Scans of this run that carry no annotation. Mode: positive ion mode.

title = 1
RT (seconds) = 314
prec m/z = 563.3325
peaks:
561.3487[295]
561.3015[147]
546.3258[212]
545.3199[337]
527.3164[129]
422.2500[271]
421.2450[805]
420.2360[1000]
377.2527[263]
363.2339[110]
362.2288[321]
348.2147[180]
301.1593[122]
259.1869[182]
257.1685[115]
255.1539[363]
180.1047[91]
136.1155[246]

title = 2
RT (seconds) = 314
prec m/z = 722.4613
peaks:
720.4324[38]
719.4354[125]
470.2755[26]
432.2873[41]
431.2831[266]
430.2787[1000]
306.1939[130]
305.1919[640]
303.1723[38]
302.1635[37]
301.1601[30]
293.1944[60]
287.1818[70]
275.1817[23]
181.1083[125]
180.1049[742]
168.1051[57]
138.0930[24]

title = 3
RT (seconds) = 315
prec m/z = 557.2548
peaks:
557.2570[62]
555.2399[206]
449.2038[172]
448.1997[476]
424.2325[102]
423.2242[261]
422.2213[1000]
381.1748[106]
380.1724[374]
362.1624[138]
318.1346[95]
293.1588[125]
292.1555[428]
277.1281[66]
276.1232[260]
276.0866[81]
251.1084[64]
250.1071[401]

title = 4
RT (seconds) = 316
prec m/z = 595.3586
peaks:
595.3594[129]
471.2798[61]
470.2738[203]
345.1868[133]
344.1801[21]
305.1900[38]
304.1785[56]
303.1757[241]
301.1609[22]
181.1073[119]
180.1047[1000]
166.0878[21]
126.0932[43]
124.0773[27]

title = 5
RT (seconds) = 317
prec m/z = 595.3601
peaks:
595.3593[98]
471.2766[45]
470.2736[158]
346.1906[29]
345.1861[79]
305.1909[71]
304.1820[29]
303.1758[149]
181.1078[98]
180.1046[1000]
126.0933[41]
124.0780[21]

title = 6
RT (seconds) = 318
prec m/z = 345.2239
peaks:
345.2234[235]
286.2048[179]
285.2018[1000]
284.2060[335]
219.0803[197]
216.0702[102]
206.0724[122]
201.0690[76]
199.0909[81]
187.0888[87]
185.0764[82]
184.0787[192]
172.0419[95]
170.0631[84]
162.0585[86]
161.0739[120]
147.0585[226]
146.0627[321]

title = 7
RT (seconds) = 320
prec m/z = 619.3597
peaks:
619.3590[202]
558.0288[56]
540.0186[158]
478.0003[56]
476.0025[25]
455.9992[28]
393.9780[34]
331.9601[20]
328.1772[59]
327.1740[304]
317.1800[21]
316.1774[185]
315.1744[1000]
203.0904[67]
202.0875[615]
180.1061[39]
148.0758[111]

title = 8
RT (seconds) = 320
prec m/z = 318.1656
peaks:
316.2718[55]
242.0745[115]
224.0617[256]
218.1978[93]
206.0518[496]
181.1085[132]
180.1053[1000]
162.0973[56]
138.0635[58]
137.0613[252]
121.0914[118]
120.0830[84]

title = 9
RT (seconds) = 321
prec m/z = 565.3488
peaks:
563.3677[1000]
562.3497[123]
545.3223[107]
440.2637[226]
422.2506[131]
421.2447[97]
420.2377[165]
413.2763[373]
293.1941[97]
291.1743[465]
275.1792[244]
274.1702[107]
273.1640[458]
247.1845[97]
181.1095[119]
180.1043[724]
150.0944[295]
122.0978[245]

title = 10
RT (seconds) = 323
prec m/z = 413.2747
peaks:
413.2751[1000]
411.2621[101]
397.3169[68]
253.2023[35]
229.1379[33]
215.1801[40]
213.1655[37]
195.1401[34]
187.1535[74]
173.1351[39]
159.1185[55]
157.1045[49]
149.0986[41]
145.1036[43]
135.1192[33]
133.1027[34]
121.1033[33]
107.0873[53]

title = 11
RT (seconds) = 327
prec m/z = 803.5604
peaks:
416.2914[21]
415.2884[115]
414.2782[252]
413.2747[1000]
411.2581[21]

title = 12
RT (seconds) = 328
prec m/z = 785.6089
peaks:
392.2954[54]
391.2922[288]
375.2954[89]
374.2860[87]
373.2829[244]
359.2916[61]
358.2897[264]
357.2856[1000]
356.2755[124]
355.2697[237]
339.2795[79]
337.2555[66]
327.2766[60]
321.2659[45]
263.2072[57]
261.1880[49]
215.1820[48]
135.1183[66]

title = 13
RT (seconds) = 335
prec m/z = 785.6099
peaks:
393.2982[40]
392.2956[231]
391.2921[439]
375.2885[85]
374.2849[509]
373.2815[1000]
358.2884[38]
357.2835[178]
356.2740[404]
355.2707[811]
339.2721[29]
338.2632[91]
337.2598[191]
327.2751[30]
310.2675[230]
309.2643[529]
215.1835[32]
145.1035[31]

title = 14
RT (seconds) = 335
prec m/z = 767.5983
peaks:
392.2961[110]
391.2928[361]
375.2875[49]
374.2848[261]
373.2816[1000]
358.2902[45]
357.2841[211]
356.2745[312]
355.2703[865]
338.2644[77]
337.2611[206]
319.2453[47]
310.2677[186]
309.2643[527]
245.1603[35]
215.1844[66]
149.1345[31]
145.1024[45]

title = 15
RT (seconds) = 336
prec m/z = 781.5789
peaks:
392.2956[120]
391.2921[420]
375.2881[38]
374.2848[293]
373.2816[1000]
357.2771[31]
356.2739[247]
355.2707[893]
338.2630[58]
337.2597[225]
327.2751[34]
319.2486[36]
310.2675[149]
309.2642[585]
245.1583[30]
215.1834[31]
145.1034[34]

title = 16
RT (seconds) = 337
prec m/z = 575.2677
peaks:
575.2665[39]
467.2156[79]
466.2123[254]
442.2389[41]
441.2360[311]
440.2324[1000]
423.2249[45]
422.2216[147]
398.1844[38]
381.1772[38]
380.1736[145]
362.1626[72]
294.1707[35]
293.1591[58]
292.1557[259]
276.1241[87]
251.1115[51]
250.1078[243]

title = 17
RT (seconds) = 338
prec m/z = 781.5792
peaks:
392.2955[96]
391.2919[409]
390.2776[52]
389.2759[139]
374.2846[267]
373.2810[1000]
372.2686[312]
371.2654[657]
357.2863[105]
356.2730[190]
355.2704[861]
353.2561[102]
337.2589[197]
327.2749[74]
326.2614[87]
325.2584[186]
310.2679[125]
309.2642[508]

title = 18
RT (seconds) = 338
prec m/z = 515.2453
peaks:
515.2449[58]
407.1924[94]
406.1898[317]
382.2169[35]
381.2132[280]
380.2097[1000]
346.1306[49]
339.1651[138]
338.1619[575]
337.1535[32]
321.1544[42]
320.1508[171]
306.1352[36]
292.1562[22]
280.1552[33]
276.1246[23]
238.1069[100]
108.0455[29]

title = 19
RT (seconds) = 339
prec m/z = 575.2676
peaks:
467.2172[86]
466.2133[264]
442.2392[43]
441.2354[330]
440.2320[1000]
423.2248[48]
422.2212[154]
404.2086[37]
398.1828[42]
381.1768[42]
380.1736[162]
362.1626[81]
294.1698[39]
293.1578[73]
292.1556[287]
276.1239[102]
251.1115[53]
250.1074[294]

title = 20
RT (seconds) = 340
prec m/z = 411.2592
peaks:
411.2589[1000]
409.2134[10]
356.2735[13]
355.2690[15]
328.2781[9]
327.2751[12]
325.2595[7]
310.2685[7]
309.2639[16]
215.1840[16]
213.1658[7]
199.1521[11]
161.1351[8]
159.1194[7]
147.1190[15]
145.1024[9]
135.1195[7]
119.0866[7]

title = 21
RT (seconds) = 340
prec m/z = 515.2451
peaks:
515.2429[78]
513.3586[43]
465.2620[87]
447.2529[71]
445.2344[77]
429.2410[52]
427.2242[61]
407.1924[111]
406.1903[341]
381.2124[330]
380.2102[1000]
378.1945[110]
339.1648[163]
338.1621[663]
321.1566[42]
320.1507[203]
238.1078[151]
108.0448[43]

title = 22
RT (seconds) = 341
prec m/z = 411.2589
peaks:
411.2585[1000]
356.2756[37]
355.2701[70]
337.2636[23]
309.2672[27]
216.1929[23]
201.1651[24]
199.1521[34]
161.1359[29]
159.1196[23]
147.1191[45]
135.0824[134]
133.1015[25]
133.0668[52]
119.0872[677]
111.0431[24]
107.0868[62]
91.0562[28]

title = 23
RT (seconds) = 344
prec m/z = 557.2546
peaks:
557.2540[318]
555.4229[183]
464.1961[162]
440.2317[528]
439.2211[242]
438.2181[1000]
436.2001[236]
422.2220[164]
420.2040[168]
402.1944[143]
309.1539[217]
308.1502[969]
306.1374[219]
294.1367[304]
293.1603[142]
292.1562[383]
290.1391[474]
250.1086[367]

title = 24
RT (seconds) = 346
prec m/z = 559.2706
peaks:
559.2701[46]
467.2146[40]
466.2116[123]
442.2382[51]
441.2350[310]
440.2314[1000]
423.2242[42]
422.2204[137]
398.1830[35]
381.1770[37]
380.1730[131]
362.1616[66]
294.1700[35]
293.1581[53]
292.1550[220]
276.1235[68]
251.1112[43]
250.1073[193]

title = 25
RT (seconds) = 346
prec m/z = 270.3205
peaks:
270.3206[1000]
226.1436[62]
222.1478[46]
194.1367[34]
190.1280[47]
187.2282[130]
186.2251[727]
184.2080[90]
158.1930[128]
102.1284[51]

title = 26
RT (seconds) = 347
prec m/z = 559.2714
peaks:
559.2704[37]
467.2154[49]
466.2113[157]
442.2380[45]
441.2349[311]
440.2316[1000]
423.2243[50]
422.2206[148]
398.1843[42]
381.1761[48]
380.1732[172]
362.1622[95]
294.1694[42]
293.1583[75]
292.1551[313]
276.1234[129]
251.1108[70]
250.1073[353]

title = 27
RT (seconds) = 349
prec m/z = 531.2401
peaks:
531.2371[45]
529.3596[40]
423.1866[130]
422.1842[413]
398.2121[39]
397.2078[264]
396.2039[1000]
362.1606[43]
355.1596[77]
354.1573[332]
336.1458[131]
292.1559[85]
277.1281[47]
276.1226[169]
252.1196[40]
251.1128[57]
250.1081[252]
238.1059[51]

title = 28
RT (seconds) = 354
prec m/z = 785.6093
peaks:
375.2966[48]
359.2923[42]
358.2894[366]
357.2865[1000]
340.2785[30]
339.2751[113]
321.2643[31]
247.1740[22]
243.2155[28]
221.1578[25]
215.1834[35]
195.1415[32]

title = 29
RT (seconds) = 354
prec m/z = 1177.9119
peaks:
787.6163[48]
786.6126[178]
785.6093[296]
768.6018[36]
767.5979[65]
393.3074[45]
376.3001[102]
375.2967[392]
359.2924[68]
358.2894[549]
357.2862[1000]
340.2784[32]
339.2752[130]

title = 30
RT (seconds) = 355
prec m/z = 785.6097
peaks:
375.2958[34]
374.2850[22]
373.2809[63]
359.2926[34]
358.2892[281]
357.2860[1000]
356.2734[39]
355.2703[112]
340.2782[23]
339.2748[88]
337.2596[34]
321.2643[25]
243.2154[23]
221.1579[22]
215.1835[28]
195.1415[27]

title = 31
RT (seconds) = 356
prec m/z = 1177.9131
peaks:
786.6125[50]
785.6087[93]
783.5924[21]
376.3006[41]
375.2970[158]
373.2817[48]
359.2924[34]
358.2896[269]
357.2863[1000]
355.2709[33]
339.2751[60]

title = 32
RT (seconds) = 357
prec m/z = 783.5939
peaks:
375.2910[22]
374.2848[45]
373.2808[233]
359.2898[42]
358.2893[271]
357.2856[1000]
356.2718[134]
355.2704[490]
339.2745[94]
338.2601[49]
337.2596[178]
321.2607[30]
261.1919[21]
247.1730[35]
215.1818[29]
195.1424[37]
175.1501[23]
161.1344[23]

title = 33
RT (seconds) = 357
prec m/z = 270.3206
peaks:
270.3202[1000]
187.2275[60]
186.2253[284]
184.2089[50]
102.1277[12]
85.1020[10]
81.0723[9]

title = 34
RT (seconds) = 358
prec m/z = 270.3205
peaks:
270.3203[1000]
247.1268[25]
211.1067[14]
187.2285[42]
186.2243[345]
184.2105[47]
179.0534[15]
102.1273[23]

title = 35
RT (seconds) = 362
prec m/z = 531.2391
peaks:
531.2422[105]
529.3609[255]
429.2096[43]
407.1910[348]
406.1869[1000]
406.1397[53]
381.2124[279]
380.2083[910]
364.1378[53]
339.1665[76]
338.1598[323]
337.1577[40]
321.1544[46]
320.1512[133]
306.1312[96]
239.1099[43]
238.1055[105]
180.1061[44]

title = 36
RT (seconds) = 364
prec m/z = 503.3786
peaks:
503.3800[1000]
501.3648[238]
500.3155[23]
486.3675[25]
485.3637[44]
483.3589[19]
465.2601[18]
459.3431[19]
337.2767[19]
203.1064[19]
189.1683[18]
175.1154[20]
165.0930[30]
161.1336[18]
145.1045[18]
135.0807[18]
121.1024[37]

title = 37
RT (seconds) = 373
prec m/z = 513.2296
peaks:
513.2287[193]
511.3537[135]
405.1833[224]
404.1733[656]
396.2400[194]
379.1931[273]
378.1931[1000]
377.1792[73]
360.1791[96]
344.1146[216]
336.1483[279]
318.1307[94]
304.1209[73]
292.1566[106]
278.1390[110]
277.1300[78]
251.1068[76]
250.1043[144]

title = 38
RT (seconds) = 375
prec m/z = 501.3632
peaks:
501.3637[1000]
499.3552[200]
498.3690[36]
498.3367[34]
485.3737[49]
483.3626[26]
483.3213[38]
481.3356[32]
480.3384[27]
429.2422[38]
411.2260[26]
337.2788[34]
335.2631[24]
203.0742[36]
145.1033[34]
131.0887[24]
121.1038[49]
119.0896[29]

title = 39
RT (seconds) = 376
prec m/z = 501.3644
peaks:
501.3652[1000]
499.3826[238]
499.3465[175]
498.3652[48]
485.4168[37]
485.3583[29]
484.3642[23]
483.3532[104]
460.2868[19]
407.2840[19]
201.1292[20]
180.1040[21]
149.0964[20]
145.1368[46]

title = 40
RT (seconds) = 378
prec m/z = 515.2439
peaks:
515.2436[72]
408.1971[23]
407.1916[157]
406.1885[545]
382.2150[39]
381.2119[288]
380.2087[1000]
364.1411[28]
346.1296[48]
339.1636[106]
338.1611[497]
337.1534[26]
321.1541[32]
320.1504[142]
306.1339[59]
238.1069[84]
136.0413[32]
108.0454[21]

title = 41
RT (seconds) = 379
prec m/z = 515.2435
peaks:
515.2430[61]
407.1921[175]
406.1887[616]
382.2146[40]
381.2122[289]
380.2086[1000]
364.1403[35]
346.1309[65]
339.1645[162]
338.1610[679]
337.1533[38]
321.1528[53]
320.1505[206]
306.1346[94]
292.1545[31]
280.1542[39]
238.1064[137]
136.0404[36]

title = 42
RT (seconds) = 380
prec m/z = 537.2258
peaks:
537.2257[1000]
535.2484[75]
519.2150[132]
495.1725[86]
494.1713[142]
448.2006[33]
446.1848[26]
429.1736[36]
428.1716[185]
422.2197[39]
407.1931[35]
406.1870[72]
402.1213[49]
386.1222[31]
384.1740[44]
328.1171[27]
292.1523[43]
250.1082[45]

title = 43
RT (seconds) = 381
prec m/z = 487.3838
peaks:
487.3845[1000]
485.3352[77]
484.3287[24]
379.1958[44]
378.1947[180]
353.2145[91]
352.2121[342]
310.1690[54]
293.1626[23]
292.1550[254]
259.1678[20]
250.1079[101]
217.1614[25]
107.0888[27]

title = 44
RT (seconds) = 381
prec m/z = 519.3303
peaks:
519.3281[1000]
517.3571[234]
516.3436[29]
501.3133[30]
499.3040[17]
471.2865[23]
410.2511[16]
381.2141[25]
339.1642[21]
321.1444[17]
311.1407[35]
257.1326[23]
229.1341[45]
151.1137[19]

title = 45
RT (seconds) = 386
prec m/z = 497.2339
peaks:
497.2332[192]
411.2307[99]
406.1900[374]
405.1759[184]
404.1734[613]
381.2128[193]
380.2087[1000]
379.1984[179]
378.1938[864]
360.1792[75]
346.1280[60]
339.1642[89]
338.1616[499]
320.1518[122]
304.1183[152]
278.1396[199]
277.1314[58]
238.1075[81]

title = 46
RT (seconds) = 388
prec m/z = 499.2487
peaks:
499.2473[51]
407.1927[138]
406.1890[504]
382.2169[34]
381.2124[282]
380.2089[1000]
346.1302[65]
339.1648[160]
338.1611[691]
337.1533[41]
321.1537[53]
320.1509[224]
306.1353[69]
292.1549[34]
280.1547[37]
276.1233[35]
239.1103[31]
238.1068[167]

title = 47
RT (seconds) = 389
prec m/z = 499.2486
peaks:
499.2490[46]
497.3651[52]
469.3762[48]
407.1927[153]
406.1895[490]
382.2169[47]
381.2107[220]
380.2095[1000]
346.1295[54]
339.1637[224]
338.1617[824]
337.1548[52]
321.1541[58]
320.1500[246]
306.1332[100]
292.1547[52]
276.1243[52]
238.1059[172]

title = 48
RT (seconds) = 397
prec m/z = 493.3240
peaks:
493.3221[1000]
491.3271[50]
449.2677[39]
432.2545[40]
431.2527[92]
414.2411[66]
413.2420[88]
395.2347[42]
205.1261[43]
177.0963[45]
173.1361[48]
165.0943[74]
153.0708[35]
149.1390[53]
149.0982[94]

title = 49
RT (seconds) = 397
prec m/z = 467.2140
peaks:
467.2140[1000]
357.0886[53]
356.0889[104]
355.0859[760]
313.0946[44]
312.0998[94]
311.0960[523]
242.9581[443]
224.9513[42]
205.1629[58]
201.1689[47]
199.9704[41]
198.9686[870]
189.1308[43]
161.1339[38]
149.1346[47]
149.0988[87]
147.1186[55]

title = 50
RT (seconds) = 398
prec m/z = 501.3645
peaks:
501.3645[1000]
499.3847[214]
499.3487[145]
349.0696[84]
323.0894[53]
303.1168[52]
293.1334[139]
287.0679[50]
275.1212[240]
272.9612[48]
257.1101[199]
254.9526[83]
239.0996[222]
236.9422[73]
192.9509[146]
174.9400[180]
144.9817[86]
126.9715[97]

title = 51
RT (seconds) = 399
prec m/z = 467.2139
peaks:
467.2120[1000]
357.0856[56]
356.0893[139]
355.0853[928]
337.0730[24]
313.0948[22]
312.0957[118]
311.0953[578]
242.9591[446]
224.9483[56]
200.9630[47]
199.9711[48]
198.9675[978]
189.1319[29]
149.1365[21]
149.0986[76]
147.1188[37]
95.0860[24]

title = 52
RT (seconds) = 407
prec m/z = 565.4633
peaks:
360.3047[295]
359.2999[1000]
341.2886[272]
323.2791[282]
263.2044[115]
249.1893[183]
245.2296[81]
209.1567[92]
195.1399[176]
189.1664[88]
177.1671[103]
163.1503[204]
149.1345[247]
135.1187[251]
121.1029[92]
109.1030[112]
107.0870[94]
95.0874[107]

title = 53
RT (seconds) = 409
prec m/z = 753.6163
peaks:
361.3068[35]
360.3038[284]
359.3004[1000]
342.2923[47]
341.2898[165]
323.2789[110]
263.2047[69]
249.1886[79]
245.2300[44]
223.1723[40]
209.1567[65]
195.1408[104]
191.1818[36]
181.1247[40]
177.1660[68]
163.1504[96]
149.1344[109]
135.1182[71]

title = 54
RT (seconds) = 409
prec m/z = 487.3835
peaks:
487.3819[1000]
485.3378[111]
484.3552[50]
473.3721[24]
463.3026[21]
462.3034[52]
435.3019[22]
399.2767[26]
381.2652[66]
321.2809[22]
224.0955[71]
201.1343[22]
187.0411[42]

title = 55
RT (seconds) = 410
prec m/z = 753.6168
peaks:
360.3038[282]
359.3005[1000]
342.2932[47]
341.2895[171]
323.2789[117]
263.2047[75]
249.1886[86]
245.2301[44]
235.1729[37]
223.1725[44]
209.1567[74]
195.1408[115]
191.1820[40]
181.1247[43]
177.1663[72]
163.1502[105]
149.1344[126]
135.1185[82]

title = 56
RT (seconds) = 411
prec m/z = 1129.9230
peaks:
361.3070[33]
360.3038[257]
359.3005[1000]
342.2932[36]
341.2896[144]
323.2789[47]
263.2046[27]
249.1886[29]
245.2301[24]
223.1726[26]
209.1567[25]
195.1409[33]
177.1662[25]
169.1248[26]
163.1504[25]
149.1343[29]

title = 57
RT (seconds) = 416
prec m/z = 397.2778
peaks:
397.2770[1000]
358.2904[29]
357.2842[43]
213.1649[27]
161.1350[58]
159.1192[37]
149.0993[54]
145.1030[25]
135.1208[32]
107.0858[25]

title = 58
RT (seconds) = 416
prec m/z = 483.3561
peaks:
483.3509[1000]
481.3774[412]
481.3364[300]
415.2756[255]
299.1537[134]
149.0971[373]

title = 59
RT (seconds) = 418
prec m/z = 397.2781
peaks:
397.2787[1000]
358.2920[23]
357.2816[34]
255.2224[35]
215.1807[31]
203.1842[29]
177.0935[36]
175.1508[57]
171.1199[32]
161.1347[44]
159.1190[44]
149.1325[33]
148.1242[26]
147.1153[29]
133.1043[31]
109.1018[41]
107.0859[69]
91.0541[22]

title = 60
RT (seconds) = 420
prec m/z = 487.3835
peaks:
487.3850[809]
485.3680[1000]
484.3529[33]
169.1033[23]

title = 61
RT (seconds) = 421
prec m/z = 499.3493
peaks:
499.3481[1000]
497.3653[39]
497.3332[51]
496.3564[10]
483.3400[11]
482.3398[91]
481.3377[217]
415.2502[9]
379.2452[8]
343.2350[9]
336.2621[16]
335.2624[61]
333.2215[9]
321.2821[10]
317.2510[17]
187.0739[21]
166.0938[20]
165.0899[21]

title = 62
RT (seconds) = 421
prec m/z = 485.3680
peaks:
485.3682[1000]
483.3490[29]
469.3737[12]
467.3593[16]
345.2434[9]
322.2874[12]
321.2770[30]
319.2649[12]
187.0390[8]
133.1010[8]

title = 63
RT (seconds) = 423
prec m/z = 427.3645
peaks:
357.2357[27]
339.2265[51]
321.2123[23]
206.1263[24]
205.1246[169]
166.0963[121]
165.0933[1000]
163.0753[20]
151.0773[48]
149.0972[69]
137.0986[33]
109.1025[37]

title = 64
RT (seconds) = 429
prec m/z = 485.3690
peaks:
485.3663[1000]
483.3181[175]
395.2633[107]
321.2759[70]
188.0711[54]

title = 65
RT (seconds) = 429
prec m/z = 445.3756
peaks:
443.3406[75]
205.1248[41]
166.0938[75]
165.0935[1000]
151.0766[128]
150.1020[44]
149.0974[228]
147.1201[37]
137.0983[31]
122.0745[30]

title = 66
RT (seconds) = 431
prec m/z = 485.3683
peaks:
485.3680[1000]
483.3584[18]
482.3322[10]
373.2346[10]
355.2227[14]
343.2286[15]
322.2840[10]
321.2812[91]
187.0736[8]
165.0934[12]

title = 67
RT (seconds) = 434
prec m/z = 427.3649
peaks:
357.2864[30]
355.2221[47]
338.2123[41]
337.2088[48]
206.1242[29]
205.1250[120]
191.1108[34]
166.0983[134]
165.0934[1000]
151.0785[30]
149.1334[51]
149.0993[117]
137.1320[46]
137.0989[90]
123.1168[35]
119.0861[36]
109.0994[36]
95.0863[38]

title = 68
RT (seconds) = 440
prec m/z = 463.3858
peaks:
206.1280[30]
205.1252[269]
191.1110[24]
166.0971[132]
165.0932[1000]
151.0765[63]
149.0962[50]
109.0988[29]

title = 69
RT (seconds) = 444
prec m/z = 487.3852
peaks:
487.3838[1000]
485.3690[429]
484.3587[100]
321.2810[43]
128.9541[54]

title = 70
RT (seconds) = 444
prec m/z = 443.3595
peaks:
440.4058[56]
311.1933[65]
206.1295[48]
205.1263[140]
166.0974[84]
165.0936[1000]
149.0978[531]
147.1202[54]
137.0980[60]
131.0867[46]
123.1199[87]

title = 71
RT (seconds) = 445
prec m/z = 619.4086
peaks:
619.4077[774]
558.0256[264]
541.0187[59]
540.0132[828]
477.9975[281]
475.9994[146]
457.9868[46]
455.9958[164]
415.9781[120]
413.9836[117]
393.9780[142]
353.9637[36]
351.9635[47]
331.9585[95]
289.9458[36]
246.1233[124]
245.1183[1000]
125.9930[43]

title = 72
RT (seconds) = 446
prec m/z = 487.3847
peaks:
485.3691[1000]
484.3521[198]
450.2797[129]
449.2688[188]
443.3513[180]
321.2844[154]

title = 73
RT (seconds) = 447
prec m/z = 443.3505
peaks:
441.3338[235]
165.0942[1000]
149.0977[747]
135.1169[172]
133.1079[226]

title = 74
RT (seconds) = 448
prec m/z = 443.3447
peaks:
443.3413[1000]
205.1235[45]
191.1812[66]
179.1076[54]
166.0935[45]
165.0934[376]
149.0971[67]

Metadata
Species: Homo sapiens
Mass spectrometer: maXis
Preparation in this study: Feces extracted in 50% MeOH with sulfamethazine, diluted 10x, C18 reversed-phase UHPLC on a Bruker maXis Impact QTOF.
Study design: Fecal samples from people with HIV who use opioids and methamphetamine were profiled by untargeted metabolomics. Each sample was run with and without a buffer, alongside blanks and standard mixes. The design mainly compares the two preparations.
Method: C18 RP-UHPLC, Bruker maXis Impact
Material: feces
Treatment: no buffer
Clinical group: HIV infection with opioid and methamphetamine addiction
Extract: 50% methanol
Study: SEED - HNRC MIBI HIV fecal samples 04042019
